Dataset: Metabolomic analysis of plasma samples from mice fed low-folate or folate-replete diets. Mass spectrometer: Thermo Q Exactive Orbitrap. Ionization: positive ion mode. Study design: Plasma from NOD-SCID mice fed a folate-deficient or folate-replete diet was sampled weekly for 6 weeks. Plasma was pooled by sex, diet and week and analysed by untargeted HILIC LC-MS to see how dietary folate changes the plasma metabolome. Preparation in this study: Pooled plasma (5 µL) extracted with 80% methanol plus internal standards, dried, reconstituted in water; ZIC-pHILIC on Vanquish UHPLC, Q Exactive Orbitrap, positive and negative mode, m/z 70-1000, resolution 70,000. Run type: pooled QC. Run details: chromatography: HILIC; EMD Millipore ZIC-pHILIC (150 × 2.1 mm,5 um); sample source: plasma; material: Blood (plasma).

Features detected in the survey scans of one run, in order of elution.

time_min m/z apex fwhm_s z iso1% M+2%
14.11 434.334 9.5e4 137 - - -
14.13 371.212 5.9e5 13 1 16 -
14.13 116.071 5.7e5 26 - - -
14.13 70.065 4.0e5 14 - - -
14.13 179.090 2.7e5 22 - - -
14.13 381.220 1.9e5 12 - - -
14.13 910.595 1.7e5 16 - - -
14.15 184.124 7.6e5 19 - - -
14.15 175.127 6.9e5 23 - - -
14.15 175.057 3.5e5 13 - - -
14.15 157.108 2.2e5 19 - - -
14.15 184.130 2.1e5 23 - - -
14.15 235.057 1.7e5 18 - - -
14.15 238.115 1.6e5 20 - - -
14.15 930.730 1.2e5 13 - - -
14.15 415.176 1.0e5 13 - - -
14.15 254.092 9.3e4 19 - - -
14.15 408.188 8.4e4 18 - - -
14.15 241.065 7.8e4 16 - - -
14.17 213.075 2.3e5 16 - - -
14.17 393.194 1.9e5 16 - - -
14.17 910.526 1.9e5 13 - - -
14.17 175.131 1.4e5 22 - - -
14.17 219.109 1.3e5 18 - - -
14.17 387.210 1.1e5 19 - - -
14.19 175.125 5.0e5 25 - - -
14.19 858.367 1.6e5 8 - - -
14.19 396.214 1.2e5 18 - - -
14.19 175.094 9.1e4 11 - - -
14.21 175.181 2.8e5 19 - - -
14.23 207.109 2.9e5 20 - - -
14.23 845.045 1.9e5 6 - - -
14.23 931.493 1.6e5 12 - - -
14.23 915.725 1.2e5 7 - - -
14.23 187.131 8.1e4 7 - - -
14.25 803.171 1.5e5 10 - - -
14.27 229.091 1.3e5 20 - - -
14.27 853.618 1.1e5 8 - - -
14.29 813.682 8.1e4 16 - - -
14.37 853.431 1.0e5 21 - - -
